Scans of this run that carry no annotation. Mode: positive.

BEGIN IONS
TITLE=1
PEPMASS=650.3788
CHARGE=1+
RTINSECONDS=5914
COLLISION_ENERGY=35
165.9252 47
177.0023 48
179.9149 41
251.1436 74
263.8186 35
276.2594 72
315.7224 100
409.2079 35
425.0108 90
475.8871 34
475.9214 47
526.1292 51
557.0829 34
580.7849 41
END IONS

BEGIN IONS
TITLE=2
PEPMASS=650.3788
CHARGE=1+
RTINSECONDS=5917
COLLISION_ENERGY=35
191.0734 17
221.0843 6
235.0997 26
265.1107 6
271.0602 25
279.1259 15
309.1368 6
323.1524 5
367.1785 4
411.2046 13
453.2515 100
454.2545 33
455.2541 7
519.1138 14
END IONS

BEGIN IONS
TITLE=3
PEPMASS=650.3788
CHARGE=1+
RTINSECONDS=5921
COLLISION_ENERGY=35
253.8630 48
261.2775 37
315.7222 41
335.1795 68
381.0482 100
419.9873 31
441.8943 41
442.0583 30
451.1179 30
484.2091 42
526.0955 33
552.7009 32
557.4744 32
558.0151 32
END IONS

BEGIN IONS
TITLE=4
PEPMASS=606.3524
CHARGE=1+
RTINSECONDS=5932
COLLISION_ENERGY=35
181.7838 6
223.2345 5
235.2365 5
318.2732 7
323.2943 5
334.8604 11
395.0471 8
396.8084 6
409.2249 100
478.4708 5
478.7092 5
502.2829 8
552.7099 6
571.3095 16
END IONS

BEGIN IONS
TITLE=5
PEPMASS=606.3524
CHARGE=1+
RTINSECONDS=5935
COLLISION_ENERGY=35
158.8548 14
164.0684 14
276.2494 13
315.7252 24
359.1318 21
381.0261 28
409.2264 97
410.2286 100
441.9833 20
526.1727 35
552.4840 29
572.3228 23
580.6353 14
592.6803 19
END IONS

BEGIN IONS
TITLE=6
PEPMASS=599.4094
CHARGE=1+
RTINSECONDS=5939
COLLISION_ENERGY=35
187.1198 40
208.9350 46
208.9503 35
236.0177 33
244.7815 38
306.9535 62
334.8618 64
403.3639 34
445.8086 37
452.3752 33
502.2806 100
531.0081 37
531.0930 34
581.3965 35
END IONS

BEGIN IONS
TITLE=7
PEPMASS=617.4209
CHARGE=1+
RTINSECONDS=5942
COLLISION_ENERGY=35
170.0427 58
170.0653 53
198.9081 48
200.7675 60
200.7879 51
258.7461 50
317.2009 51
360.8694 50
407.2951 57
407.4635 59
451.8393 100
480.2520 59
486.3116 55
486.6817 53
END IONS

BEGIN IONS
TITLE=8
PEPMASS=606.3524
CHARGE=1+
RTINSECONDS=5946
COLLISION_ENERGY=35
281.1096 4
323.1531 7
334.8538 7
367.1820 10
381.0386 8
395.1736 4
409.2259 100
410.2289 71
410.9285 4
411.2279 45
451.9879 4
516.6019 4
572.3186 7
573.3172 25
END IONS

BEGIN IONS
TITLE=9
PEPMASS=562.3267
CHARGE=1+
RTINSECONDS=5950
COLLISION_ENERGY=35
184.2254 14
196.0052 13
221.8543 13
310.9768 13
315.7270 27
334.8629 46
349.8323 15
365.1996 100
381.0472 46
437.1615 17
437.2303 17
480.2674 15
527.2911 22
545.2050 15
END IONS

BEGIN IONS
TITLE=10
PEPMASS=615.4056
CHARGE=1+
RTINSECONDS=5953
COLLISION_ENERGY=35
187.1305 38
289.1715 36
303.3464 51
334.8612 81
337.0847 38
380.9733 37
381.0451 100
441.9997 50
502.2748 47
515.0588 38
552.2636 35
557.0433 35
586.1434 38
603.9129 43
END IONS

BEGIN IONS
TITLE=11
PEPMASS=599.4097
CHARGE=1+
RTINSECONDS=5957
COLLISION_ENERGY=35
237.1588 25
276.2529 52
334.8495 51
378.2518 65
381.0372 100
418.1797 29
432.2977 27
432.3495 28
482.5161 28
502.2774 65
558.3719 24
581.5106 37
581.6122 25
589.2943 26
END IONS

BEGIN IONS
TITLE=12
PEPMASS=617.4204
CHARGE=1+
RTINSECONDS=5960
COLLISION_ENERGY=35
165.0467 53
172.0680 37
255.0054 48
255.0795 47
315.7172 100
328.1277 46
338.3508 42
391.2114 47
463.4170 72
480.5390 50
498.9507 39
570.4838 45
601.3696 57
613.7393 37
END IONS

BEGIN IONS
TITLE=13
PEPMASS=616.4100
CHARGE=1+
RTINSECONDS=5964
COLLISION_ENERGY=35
257.8534 6
377.2484 10
381.0670 8
429.2793 34
430.2325 5
430.2868 5
433.0926 5
441.9878 4
447.2913 13
502.3168 7
557.3639 48
558.3663 13
597.3964 100
598.4007 28
END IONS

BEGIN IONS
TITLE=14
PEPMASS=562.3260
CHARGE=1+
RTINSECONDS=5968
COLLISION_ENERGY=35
163.1559 7
186.2024 10
218.7711 7
331.7865 8
357.8600 10
365.1421 9
365.1990 100
375.1527 8
393.1559 9
482.7387 10
502.2924 19
528.2933 45
534.9907 9
557.0728 11
END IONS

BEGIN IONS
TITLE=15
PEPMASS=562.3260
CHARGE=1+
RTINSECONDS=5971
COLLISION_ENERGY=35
315.7214 8
364.8748 3
364.9011 5
365.1992 89
366.2021 100
366.3089 4
372.7589 5
381.0414 10
391.2713 4
523.7987 7
525.5577 4
526.1562 4
528.2924 36
528.4349 3
END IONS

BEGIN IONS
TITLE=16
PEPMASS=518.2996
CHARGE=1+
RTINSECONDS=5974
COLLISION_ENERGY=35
233.1209 2
265.1099 4
296.3306 3
309.1363 5
321.1722 100
351.1652 3
353.1624 5
483.2617 17
END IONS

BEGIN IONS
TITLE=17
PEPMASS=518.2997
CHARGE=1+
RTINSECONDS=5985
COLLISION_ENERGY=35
131.9458 27
144.1750 30
214.9390 25
272.7715 33
287.7758 37
296.3311 100
315.7318 74
334.8655 87
400.9510 35
432.6774 29
492.7849 37
492.8600 28
492.9533 26
501.3852 26
END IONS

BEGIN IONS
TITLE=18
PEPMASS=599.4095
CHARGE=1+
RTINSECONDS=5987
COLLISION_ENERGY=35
364.8529 12
373.8915 11
377.2458 36
381.0497 25
429.2810 41
430.2341 12
430.2831 70
431.2971 38
486.3013 20
498.3460 27
499.3585 26
540.3553 44
541.3692 45
581.5954 100
END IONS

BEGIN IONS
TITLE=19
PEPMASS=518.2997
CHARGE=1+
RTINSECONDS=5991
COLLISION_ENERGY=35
136.0487 14
152.1448 13
154.9612 13
210.8913 21
231.2182 14
243.2188 14
270.3156 46
296.3314 100
321.1716 46
372.4527 17
381.0532 49
417.3833 14
480.4986 15
488.0452 15
END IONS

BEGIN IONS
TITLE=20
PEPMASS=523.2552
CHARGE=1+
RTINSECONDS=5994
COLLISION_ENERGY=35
181.2356 26
219.9853 51
225.1566 31
235.9833 25
236.0556 24
252.2743 25
334.8781 61
381.0641 100
393.7385 25
393.8352 28
419.8338 30
441.8718 32
441.9379 29
502.3091 73
END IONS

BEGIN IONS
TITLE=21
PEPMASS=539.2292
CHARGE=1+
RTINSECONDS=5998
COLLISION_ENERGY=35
136.1208 47
277.3318 44
289.8855 40
362.0776 36
381.0475 100
387.4706 37
387.6801 34
393.9746 38
439.3044 92
442.0331 55
473.2954 47
473.4885 34
526.3958 40
526.4296 45
END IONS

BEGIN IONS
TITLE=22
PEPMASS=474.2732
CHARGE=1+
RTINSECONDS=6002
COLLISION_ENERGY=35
228.1870 44
239.0892 44
296.1045 40
334.8570 100
381.0416 63
409.2543 51
409.2837 51
442.0042 65
454.9799 47
455.0403 39
456.6920 41
465.9252 42
468.8034 41
469.2392 41
END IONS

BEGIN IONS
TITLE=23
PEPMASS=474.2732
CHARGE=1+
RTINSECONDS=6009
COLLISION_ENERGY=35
164.1724 40
188.1553 39
203.7856 43
203.8062 36
250.0916 46
299.0074 36
299.1173 48
315.7271 82
381.0504 100
381.0986 38
404.8324 40
441.9820 34
449.2842 37
457.7872 77
END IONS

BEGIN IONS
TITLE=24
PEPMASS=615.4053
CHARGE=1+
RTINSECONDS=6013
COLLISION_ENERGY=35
171.0426 12
339.2861 10
381.0611 22
415.7764 9
429.2793 20
430.1375 11
430.2825 34
457.3890 13
480.4224 12
552.5379 23
558.3683 33
570.8093 10
597.3970 37
598.3986 100
END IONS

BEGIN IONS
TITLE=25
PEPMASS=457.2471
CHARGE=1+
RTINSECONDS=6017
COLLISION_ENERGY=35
130.1418 40
139.9061 44
177.7883 83
203.7625 46
326.3719 44
326.3978 53
333.2250 38
334.8715 90
357.1103 41
381.0567 76
420.5143 49
424.8507 52
425.0333 100
441.7182 63
END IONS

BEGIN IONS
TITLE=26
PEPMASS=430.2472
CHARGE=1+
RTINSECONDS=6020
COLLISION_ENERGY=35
106.0145 69
119.0174 57
179.2246 70
179.2310 59
181.8166 64
269.8464 55
289.2601 100
307.7859 66
312.0978 59
315.2005 67
368.3374 66
403.0894 81
409.1131 76
409.2990 53
END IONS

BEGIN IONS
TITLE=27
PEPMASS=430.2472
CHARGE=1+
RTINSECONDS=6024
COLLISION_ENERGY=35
153.0063 56
185.9148 31
219.2237 44
219.2448 39
279.2067 71
314.3301 35
314.3600 55
315.7098 40
315.7273 52
316.1982 32
334.8640 100
343.0087 56
397.6577 31
424.8266 46
END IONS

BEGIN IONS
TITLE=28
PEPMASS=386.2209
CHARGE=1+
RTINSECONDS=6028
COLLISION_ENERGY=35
105.1229 55
112.9649 47
139.0158 46
183.8907 45
183.8985 45
197.1538 64
224.1084 47
263.1026 76
273.0845 58
276.2597 91
315.7324 54
318.7197 53
330.2840 55
334.8624 100
END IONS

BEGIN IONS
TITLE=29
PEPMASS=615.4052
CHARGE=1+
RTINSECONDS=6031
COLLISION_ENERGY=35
290.7958 59
311.9520 45
315.7025 52
320.9155 50
375.6911 54
375.7119 47
376.2344 43
376.3545 42
381.0386 100
381.2185 50
469.9904 50
480.3791 54
508.4619 55
526.2404 56
END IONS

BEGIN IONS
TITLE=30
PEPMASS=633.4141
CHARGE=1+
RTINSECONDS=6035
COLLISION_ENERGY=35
160.0614 48
162.8628 49
173.1682 57
255.9124 41
315.6794 38
315.7306 100
381.0327 87
402.0551 43
402.2098 43
428.9435 50
468.4821 47
468.7069 42
499.7180 49
503.7508 41
END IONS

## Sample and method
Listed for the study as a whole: Petroselinum crispum, blank sample
MS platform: LTQ-FT (Thermo Fisher Scientific)
Sample: organism: Petroselinum crispum; treatment: greenhouse grown; tissue: shoot; cultivar: Paramount
Title: LC-MS analysis of parsley
Repository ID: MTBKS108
